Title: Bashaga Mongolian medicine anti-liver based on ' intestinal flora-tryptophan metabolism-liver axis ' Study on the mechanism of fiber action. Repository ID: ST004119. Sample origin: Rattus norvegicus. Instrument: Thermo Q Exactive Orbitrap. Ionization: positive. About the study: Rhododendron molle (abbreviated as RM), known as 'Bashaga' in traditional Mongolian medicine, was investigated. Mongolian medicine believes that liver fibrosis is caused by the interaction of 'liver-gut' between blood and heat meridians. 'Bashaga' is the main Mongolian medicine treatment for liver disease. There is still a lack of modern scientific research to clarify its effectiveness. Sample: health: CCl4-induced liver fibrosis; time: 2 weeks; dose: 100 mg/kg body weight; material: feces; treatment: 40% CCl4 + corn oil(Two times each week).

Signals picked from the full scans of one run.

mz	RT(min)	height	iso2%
391.3203	9.96	1.7e6	-
293.2472	9.96	1.3e6	-
480.3205	9.96	1.3e6	-
481.3286	9.96	1.2e6	-
483.3448	9.96	6.2e5	-
388.2221	9.96	5.8e5	-
658.4728	9.96	5.1e5	-
583.4415	9.96	4.4e5	-
369.3150	10.00	2.0e6	-
269.2837	10.00	1.8e6	-
307.2629	10.00	1.7e6	-
413.3411	10.00	1.1e6	-
455.3512	10.00	1.1e6	-
417.3362	10.00	9.9e5	-
605.4226	10.00	7.5e5	-
512.5034	10.00	6.0e5	-
393.3509	10.00	5.1e5	-
435.3463	10.00	5.1e5	-
399.3254	10.03	1.5e6	-
561.3961	10.03	7.7e5	-
614.4466	10.03	7.3e5	-
387.2887	10.03	6.1e5	-
353.2659	10.03	4.9e5	-
420.3551	10.03	3.9e5	-
539.4152	10.03	3.0e5	-
441.2973	10.07	2.2e6	-
591.3650	10.07	1.7e6	-
569.3831	10.07	1.5e6	-
401.3414	10.07	1.3e6	-
303.2316	10.07	1.3e6	-
495.3074	10.07	9.6e5	-
517.3706	10.07	8.3e5	-
550.3864	10.07	5.7e5	-
503.3334	10.07	4.9e5	-
451.3630	10.07	4.1e5	-
495.3887	10.07	3.1e5	-
499.2813	10.07	2.0e5	-
468.3892	10.10	2.6e6	-
439.3204	10.10	2.3e6	-
379.2841	10.10	1.9e6	-
437.3024	10.10	1.5e6	-
570.4205	10.10	1.2e6	-
413.3045	10.10	9.9e5	-
373.3098	10.10	9.4e5	-
371.2943	10.10	9.3e5	-
473.3445	10.10	9.3e5	-
457.3300	10.10	8.6e5	-
110.5220	10.10	6.5e5	-
525.3157	10.10	5.0e5	-
411.2873	10.10	4.3e5	-
501.3917	10.10	4.2e5	-
415.3203	10.14	2.3e6	-
319.2839	10.14	2.1e6	-
381.3513	10.14	2.0e6	-
341.2659	10.14	1.8e6	-
363.3103	10.14	1.4e6	-
297.2402	10.14	1.3e6	-
429.3183	10.14	1.2e6	-
385.2922	10.14	1.2e6	-
380.3369	10.14	1.0e6	-
525.3389	10.14	8.9e5	-
419.3249	10.14	7.5e5	-
336.3104	10.14	7.4e5	-
285.2573	10.14	4.0e5	-
689.3987	10.14	2.4e5	-
455.3133	10.18	2.4e6	-
526.3946	10.18	2.2e6	-
479.3129	10.18	2.1e6	-
421.3096	10.18	1.3e6	-
542.5142	10.18	6.0e5	-
305.2472	10.18	5.5e5	-
395.2943	10.18	5.1e5	-
241.6478	10.18	4.3e5	-
319.2631	10.18	4.0e5	-
531.3485	10.18	3.9e5	-
427.3571	10.21	2.1e6	-
433.3410	10.21	4.8e5	-
500.3789	10.21	2.3e5	-
279.2317	10.25	2.8e6	-
485.3235	10.25	1.8e6	38
506.3924	10.25	1.6e6	-
245.1898	10.25	1.6e6	-
663.4799	10.25	1.1e6	-
471.3459	10.25	1.0e6	-
446.3257	10.25	1.0e6	-
423.2893	10.25	9.2e5	-
495.3442	10.25	8.8e5	-
487.3758	10.25	8.5e5	-
352.3207	10.25	8.4e5	-
335.1512	10.25	8.3e5	-
631.4535	10.25	8.1e5	-
417.2433	10.25	7.2e5	-
215.1792	10.25	5.6e5	-
559.3964	10.25	4.0e5	-
145.1012	10.25	3.5e5	-
317.2474	10.25	3.2e5	-
119.0858	10.25	3.2e5	-
631.3578	10.25	2.8e5	-
514.3218	10.25	2.3e5	-
443.3518	10.28	1.9e6	-
441.3365	10.28	1.7e6	-
381.3150	10.28	1.6e6	-
219.1742	10.28	1.5e6	-
633.4696	10.28	1.2e6	-
207.1743	10.28	1.1e6	-
200.2275	10.28	1.1e6	-
423.3258	10.28	8.7e5	-
201.1637	10.28	8.5e5	-
313.2526	10.28	8.3e5	-
110.5220	10.28	7.8e5	-
175.1482	10.28	7.6e5	-
132.0351	10.28	6.6e5	-
326.2687	10.28	5.5e5	-
231.1743	10.28	5.4e5	-
193.1587	10.28	5.1e5	-
307.2243	10.28	5.0e5	-
519.3653	10.28	4.8e5	-
484.3513	10.28	4.4e5	-
259.2054	10.28	4.3e5	-
477.2612	10.28	4.1e5	-
479.3726	10.28	3.7e5	-
173.1325	10.28	3.6e5	-
471.3106	10.28	3.3e5	-
515.3343	10.28	3.3e5	-
432.2666	10.28	3.1e5	-
221.1535	10.28	2.9e5	-
172.9563	10.28	2.8e5	-
445.2768	10.28	2.4e5	-
247.1669	10.28	2.0e5	-
111.0242	10.28	2.0e5	-
245.2261	10.32	2.2e6	-
331.2240	10.32	2.2e6	-
267.2681	10.32	1.8e6	-
407.3303	10.32	1.7e6	-
285.2785	10.32	1.1e6	-
443.2979	10.32	1.0e6	-
122.0967	10.32	9.9e5	-
481.3293	10.32	6.7e5	-
284.9107	10.32	5.0e5	-
179.1431	10.32	4.9e5	-
658.3995	10.32	3.8e5	-
467.3127	10.32	3.5e5	-
133.0330	10.32	3.3e5	-
326.1959	10.32	2.2e5	-
461.2873	10.32	2.0e5	-
200.2277	10.36	1.3e6	-
277.2160	10.36	1.3e6	-
427.3029	10.36	1.3e6	-
383.3672	10.36	4.9e5	-
374.3028	10.36	4.5e5	-
117.9598	10.36	3.4e5	-
157.9885	10.36	2.0e5	-
328.2843	10.39	1.7e6	-
140.9913	10.39	1.2e6	-
602.4323	10.39	7.7e5	-
445.1198	10.39	6.6e5	-
291.2316	10.39	3.6e5	-
111.0165	10.39	2.6e5	-
100.0131	10.39	2.1e5	-
394.3160	10.43	2.7e6	-
457.3672	10.43	2.7e6	-
443.3139	10.43	2.4e6	-
441.2996	10.43	2.1e6	-
367.2817	10.43	2.0e6	-
399.2714	10.43	1.5e6	-
479.2766	10.43	1.4e6	-
367.1889	10.43	1.4e6	-
191.1066	10.43	1.3e6	-
425.3048	10.43	1.1e6	-
328.3206	10.43	9.1e5	-
205.1223	10.43	8.4e5	-
418.2953	10.43	7.2e5	-
151.0754	10.43	6.6e5	-
369.1842	10.43	5.9e5	-
181.9882	10.43	3.5e5	-
517.3500	10.43	3.4e5	-
185.9888	10.43	3.1e5	-
612.3220	10.43	2.6e5	-
167.9820	10.43	2.4e5	-
782.5669	10.43	2.2e5	-
113.0170	10.46	2.5e6	-
120.0258	10.46	1.5e6	-
112.5200	10.46	1.5e6	-
453.3340	10.46	1.2e6	-
397.3461	10.46	1.1e6	-
111.5193	10.46	1.1e6	-
559.3176	10.46	9.8e5	-
115.9644	10.46	7.6e5	-
121.0235	10.46	6.3e5	-
108.5179	10.46	4.8e5	-
140.9854	10.46	4.2e5	-
365.2681	10.46	3.9e5	-
185.0075	10.46	3.8e5	-
142.9911	10.46	3.6e5	-
178.9907	10.46	3.5e5	-
228.0074	10.46	3.4e5	-
113.5187	10.46	2.8e5	-
342.3001	10.50	2.6e6	-
314.3050	10.50	2.5e6	-
183.0099	10.50	2.3e6	-
